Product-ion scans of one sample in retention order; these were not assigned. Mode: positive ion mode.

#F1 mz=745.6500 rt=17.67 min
strong (>30%): 381.3482 380.3145 505.5128 727.1364
medium (5-30%): 685.4945 713.3983 439.2784 261.0551 728.1910 640.3038 681.0488 382.7029 699.5745 506.4898 615.3970 444.5208 637.0616 712.3531 573.6479 671.8398 735.6732 486.2595 535.4633 435.3989 516.8145 433.0607 590.7675 463.2559

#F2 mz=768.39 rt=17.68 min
strong (>30%): 671.4379 708.4633
medium (5-30%): 672.4467 709.6310 611.4504
weak (<5%): 612.5220

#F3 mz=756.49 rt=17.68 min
strong (>30%): 659.4497 696.4613 660.4542
medium (5-30%): 697.4838 599.4788 600.4330

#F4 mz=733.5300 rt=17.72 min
strong (>30%): 715.0741
medium (5-30%): 701.4174 507.2837 597.8999 461.9806 660.4355 601.4873 538.1466 688.7643 366.3513 508.2939 669.2862 445.2416 715.8716 597.2781 593.1470 462.8365 692.7013 496.7573 657.1298 699.8431 446.6559 702.3142 460.9561 683.8986 704.0005
weak (<5%): 504.4022 690.3883

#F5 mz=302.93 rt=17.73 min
strong (>30%): 285.1202 267.0442 187.0778
medium (5-30%): 127.1689 215.1370 163.0705 217.0688 243.1900 176.9575 201.1854 274.2610 224.9685 283.9530 290.7971 159.1194 175.1894 136.9598 221.2828 116.9863 227.2417 188.9170 275.2764 301.1891 199.0939 123.1052 197.1642
weak (<5%): 219.0165 294.8330

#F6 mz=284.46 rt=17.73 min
strong (>30%): 88.0149 102.0956
medium (5-30%): 111.9922 255.8063 89.0017 275.7620 265.9205 222.9839 267.7881
weak (<5%): 257.3043 270.0303 223.8539

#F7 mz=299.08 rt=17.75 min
strong (>30%): 270.7393 281.0954 253.1496
medium (5-30%): 235.0216 269.2733 277.1988 256.2316 290.0661 290.8118 263.2126 240.1397 262.3207 278.2913 243.2852 224.9648 232.0303 110.8756 145.1176
weak (<5%): 271.7292 279.1150 190.9169 276.0321 217.1311 198.1378

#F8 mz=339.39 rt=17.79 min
strong (>30%): 328.7791 322.3979 301.1311 303.2670 320.8853 293.1070 238.9299 142.9783 247.0307 176.9399 330.1992 185.0228 331.4070 282.9489
medium (5-30%): 181.2337 280.0721 213.1839 121.1096 150.1169 208.1875 297.3347 227.0562 270.0965 137.0636 139.9916 220.2598 243.0715 155.9075

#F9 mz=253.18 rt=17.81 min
strong (>30%): 235.1543 225.1742 217.2277
medium (5-30%): 195.1530 147.1578 179.0125 110.9536 243.9793 207.1684
weak (<5%): 211.2351 164.9165 188.9843 177.0455 208.2068 175.0551 123.1451 136.9857 181.1258 204.1832 197.1366

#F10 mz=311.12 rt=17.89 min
strong (>30%): 293.1149 275.2816
medium (5-30%): 301.1685 253.2602 233.0556 175.1407 213.1492 268.9717 118.9093 108.8757 223.1830 171.2188 265.2523 182.9848 166.9993 133.9807 259.1811 260.8394
weak (<5%): 272.7213 179.1946 276.3002 223.9195 212.0565 256.0940

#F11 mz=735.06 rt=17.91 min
strong (>30%): 282.0913 464.0063 524.0738 211.1990 523.4562
medium (5-30%): 677.3999 716.5137 465.1663
weak (<5%): 474.4732 598.6250 686.8180 310.0942 599.5347 717.2690 478.1074 425.2079 703.3097 254.1350

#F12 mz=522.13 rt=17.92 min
strong (>30%): 184.0313 504.2817 386.9722

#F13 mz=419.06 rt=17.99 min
strong (>30%): 396.7002 397.3495
medium (5-30%): 185.0461

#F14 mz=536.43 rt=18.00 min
strong (>30%): 476.3257 440.3387
medium (5-30%): 477.2931 448.2997 500.2773 441.4018

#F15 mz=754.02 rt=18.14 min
strong (>30%): 735.1992 675.6409 736.4819
medium (5-30%): 693.7118 694.8115 464.4364 617.3284 482.9727 537.4738 661.2770 497.5580 695.9001 386.9700 718.3590 707.3425 620.0510 615.4498 388.1434 612.2153 453.7509 583.2278 721.5980 698.0588 592.6841 629.1920 705.1001 526.1945 594.2971

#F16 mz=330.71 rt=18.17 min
strong (>30%): 312.2622
medium (5-30%): 321.8386 287.7665 329.1235 252.9958 251.0729 284.3358 256.9948 315.2672
weak (<5%): 237.1978 258.1800 152.8628 316.2577 194.9310

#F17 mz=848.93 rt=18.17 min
strong (>30%): 829.8678 712.5438 831.4578
medium (5-30%): 585.1794 670.9436 788.2283 683.6543 604.6262 379.0756 579.1184 555.5506 519.1187 598.4563 749.3318 791.2397 599.4531 634.1492 557.4465 655.0482 813.2720 405.9285 307.1821 623.3651 399.4437 498.5046 789.3162 718.8790 834.4259

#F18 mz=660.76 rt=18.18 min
strong (>30%): 574.4642 628.0026 629.2697 601.4016 633.2526
medium (5-30%): 573.7454 543.4504 600.7321 555.2866

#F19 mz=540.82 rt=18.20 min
strong (>30%): 523.3005 497.4387 482.0695 453.2760 513.3726 512.2857 496.6598
medium (5-30%): 444.0949 526.0802 346.1677 455.2560 426.7271 485.1090 509.2002 488.3611 417.4435 357.4307 288.2223 467.2993 522.1811 495.1203 414.0438 304.1956 508.3359 434.4211
weak (<5%): 381.2613 506.3680

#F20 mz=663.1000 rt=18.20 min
strong (>30%): 575.3584 630.2197 576.3339 634.1899 631.1766
medium (5-30%): 602.3337 635.1755 544.2335 574.5552 603.3322 545.3690 629.5544
weak (<5%): 633.4972

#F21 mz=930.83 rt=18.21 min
strong (>30%): 794.8822 520.4900 659.9697 766.4033 602.4246 712.0123 921.5160 795.6854
medium (5-30%): 529.0190 645.3443 521.7506 912.2155 357.4162 754.9963 887.6016 706.3942 897.0657 810.0916 914.5062 441.2944 333.0685 573.1708 577.7319 544.5300 628.0627 603.2575 309.9500 838.7217

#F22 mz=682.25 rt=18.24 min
strong (>30%): 623.3130 597.5724 645.0936 633.6018 419.4099 435.4557 654.5685 622.6846 557.0856
medium (5-30%): 347.2243 663.9548 607.3532 653.2114 663.3019 629.3239 576.4990 533.9962 664.6046 620.8444 650.4545 646.6840 236.2237 330.9892 645.7158 651.3640 472.5511 579.8600 546.2304

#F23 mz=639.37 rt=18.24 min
strong (>30%): 607.2891 580.2828
medium (5-30%): 608.2787 565.3569 521.3293 581.2770 579.4792
weak (<5%): 566.2839

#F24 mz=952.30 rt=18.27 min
strong (>30%): 894.1906 925.1224 934.4069 933.2294 554.3947 400.0366
medium (5-30%): 915.7168 896.2861 880.0577 784.5670 816.3662 666.7985 892.7506 653.8090 726.5142 659.4858 921.0374 724.2180 870.1781 717.6792 630.0040 626.5746 396.2645 569.8164 845.6350 681.3388 739.3613 937.6157

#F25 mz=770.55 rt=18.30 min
strong (>30%): 673.4440 710.5236
medium (5-30%): 674.4659 711.6277 613.5388
weak (<5%): 614.5339

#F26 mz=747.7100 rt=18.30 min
strong (>30%): 729.3497 730.2406 715.1268 687.4638 697.1567 409.2242
medium (5-30%): 689.4896 688.2885 704.1348 463.2936 669.1296 410.1410 623.5283 730.9460 487.0463 315.3800 528.2960 511.9972 591.2559 398.3342 393.1664 415.2126 706.2355 716.5751 564.4539 383.4033 630.0682 702.4501

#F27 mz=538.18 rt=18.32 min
strong (>30%): 393.9165 478.1391 519.4362
medium (5-30%): 477.0636 386.4087 520.7249 493.5505 495.5772 466.5421 440.4024 473.8896 523.3362 428.8551 436.3250 452.5029 501.2557
weak (<5%): 509.0247 300.7824 524.1171 491.7672 500.2975 297.2758 510.1686 502.0941 425.4261 375.3856 516.4165 494.3752

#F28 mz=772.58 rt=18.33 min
strong (>30%): 674.5809 711.4828
medium (5-30%): 675.4785 673.8147 712.5131 614.5858
weak (<5%): 615.5929

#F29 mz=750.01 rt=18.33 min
strong (>30%): 479.2607 539.1151 537.9762
medium (5-30%): 478.4789 477.8651 731.3474 706.2163 716.8456 611.4449 283.0955 592.2514 691.4514 573.3832 690.5140 450.4573 603.9299 632.3075
weak (<5%): 499.3842 564.1685 717.5464 298.3252 391.2800 687.7237 713.4972 705.1576 707.3732

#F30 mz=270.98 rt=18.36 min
strong (>30%): 168.8961 227.2452 239.0089 87.9322 131.1131
medium (5-30%): 215.2208 143.0366 241.2693 154.0974 147.0562 254.2763

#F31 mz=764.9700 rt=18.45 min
strong (>30%): 496.8646 497.4735 603.0847 691.0936 479.1895 684.6055
medium (5-30%): 749.9183 747.6774 678.3415 747.0179 707.3131 721.3416 496.2246 235.1684 757.0511 731.9033 648.1432 629.1666 605.3898 462.1776 627.2094 689.7927 431.2902 733.2426 477.9263 606.6621
weak (<5%): 720.4500

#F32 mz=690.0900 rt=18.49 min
strong (>30%): 603.3187 644.5995
medium (5-30%): 672.2657 646.3123 621.5586 614.9404 571.6049 671.1997 630.5588 615.5709 478.0658 601.9026 328.0945 628.3213 627.3086 399.2981 619.5102 500.3136
weak (<5%): 629.3896 496.5381 482.9671 479.5028 661.1522 584.3163 557.5935 651.3854

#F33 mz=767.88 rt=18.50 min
strong (>30%): 718.8958 719.5361 737.4193 393.9311 629.4070
medium (5-30%): 738.0891 478.2487 742.3234 688.8988 689.6064 670.4785 743.3290 605.2369 363.9240 630.4457 479.2510 450.3453 726.2887
weak (<5%): 671.2455 707.7140 606.3386

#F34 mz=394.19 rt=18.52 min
strong (>30%): 345.4016 363.7638 364.4504
medium (5-30%): 357.3494 384.9109 346.3663 355.3513
weak (<5%): 356.3372

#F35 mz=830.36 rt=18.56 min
strong (>30%): 770.4697 673.4608
medium (5-30%): 771.5067
weak (<5%): 710.6671

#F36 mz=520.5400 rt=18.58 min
strong (>30%): 236.1724 502.3749
medium (5-30%): 503.4117 237.2301 290.2313
weak (<5%): 162.0084

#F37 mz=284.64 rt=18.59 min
strong (>30%): 87.9107
medium (5-30%): 102.0498 111.8548 223.0233 248.1638 266.2534
weak (<5%): 185.1226 88.9958 240.2795 197.0095

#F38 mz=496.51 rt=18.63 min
strong (>30%): 478.3206 184.1205 236.1292
medium (5-30%): 479.4342
weak (<5%): 237.3007

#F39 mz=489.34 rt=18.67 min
strong (>30%): 293.1762
medium (5-30%): 294.1657 353.1995 311.1705
weak (<5%): 295.3036 489.3383

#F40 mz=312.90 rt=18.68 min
strong (>30%): 294.2572 204.8358 252.1399 149.0788
medium (5-30%): 295.3671 253.2378 204.2225 241.0532 207.1847 270.1544 234.8786 271.2275 284.3113
weak (<5%): 285.7111 251.0374 144.1720

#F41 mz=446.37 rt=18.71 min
strong (>30%): 428.4330 432.3001
medium (5-30%): 419.3615 387.3223 431.4763 417.2867 209.2626 416.4445 340.9611 422.5153 366.0720
weak (<5%): 436.7153 403.2152 226.8900 393.2677 236.2337 363.3731 423.7958

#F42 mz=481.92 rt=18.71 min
strong (>30%): 467.5636 472.9890 466.5304 383.1646 428.7567 313.2474
medium (5-30%): 426.3293 223.1078 440.1050 458.4504 464.4543 359.1807 435.3026 463.0657 264.1122 298.2414 454.3240 447.2325 368.9557 461.5216 425.4639 368.1476 433.5242 437.2435 340.1335 453.2061 452.2020

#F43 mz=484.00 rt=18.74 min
strong (>30%): 387.0601
medium (5-30%): 320.2268 290.1940 416.9304 469.0904 298.7634 468.2939 378.0116
weak (<5%): 396.1379 288.7289

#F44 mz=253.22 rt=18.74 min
strong (>30%): 235.2043 217.1671 225.1513 155.0636
medium (5-30%): 132.9975 80.9962 195.2041 95.0712 110.9815 108.9400 147.0346 211.1244 161.1278 122.9511 136.9676 105.0353 149.0766 197.2097 208.9509 150.9674 93.0584 179.1161 238.8790 236.1316 177.0911 166.1849
weak (<5%): 199.1222 121.0331

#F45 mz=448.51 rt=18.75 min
strong (>30%): 434.1714 431.9176 411.9818 430.4513 366.6516 381.2888
medium (5-30%): 439.4142 269.2427 332.0201 410.3438 209.0849 404.2099 375.0121 418.9135 388.6568 228.9738 286.3085 365.1462 328.0704 379.4265 285.2307 232.7507 335.6923 351.3690 243.1685 422.2235 277.2468 313.2812

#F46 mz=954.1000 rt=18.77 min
strong (>30%): 604.1498 604.9861 936.5818 885.4130 576.2866 918.3088 603.2128
medium (5-30%): 627.9531 754.6074 500.1467 935.4868 606.0733 895.4352 922.8793 659.9120 817.5826 647.8507 523.6960 572.9862 921.5415 757.5242 574.3331 660.7791 781.1349 665.7516 628.8140
weak (<5%): 649.3741 717.4200

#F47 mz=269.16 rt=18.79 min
strong (>30%): 237.0642 251.1130 241.1632
medium (5-30%): 205.1978 223.8726 233.1857 201.2419 94.9469 154.9995 169.1446 199.0420
weak (<5%): 213.0322 227.1948 228.9209 183.2012 194.0005 120.9958 215.0499

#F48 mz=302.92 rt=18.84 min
strong (>30%): 215.1731 271.2322 243.1657 285.1935 284.1512
medium (5-30%): 213.2024 174.9883 201.1394 189.0619 229.1239 148.9315 159.0763 288.1696 241.0652 197.1274 146.8728 153.1451 260.1021 223.2545 286.8214 208.9951 173.0322 253.2850 145.1847 243.9958 121.0286 257.1277 176.7941

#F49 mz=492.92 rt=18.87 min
strong (>30%): 433.3438 405.1815 464.6568 463.7550 432.7166
medium (5-30%): 465.3449 238.1876 477.4949 419.1006 478.3503 383.0518 190.1827 420.8284 483.9931 449.5244 330.1921 448.5132 482.7792 479.1345 426.1225 195.1727 356.2380 372.7635 390.3353 253.0857 255.2626 374.0325 294.1075

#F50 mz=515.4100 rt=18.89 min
strong (>30%): 202.9636 259.1616 185.0328
medium (5-30%): 260.1997 353.1900 497.4109 203.7573 501.4399
weak (<5%): 500.5851 505.3745 486.4321 354.3851 466.7932

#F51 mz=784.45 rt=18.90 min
strong (>30%): 687.4835 710.5189
medium (5-30%): 688.5970 724.4861 613.5211 711.6378 673.4839
weak (<5%): 725.5826

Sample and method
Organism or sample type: Okeania erythroflocculosa
MS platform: LTQ Advantage Max spectrometer
Sample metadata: method: LTQ Advantage Max
Project: Cyanobacteria, Okeania erythroflocculosa
Repository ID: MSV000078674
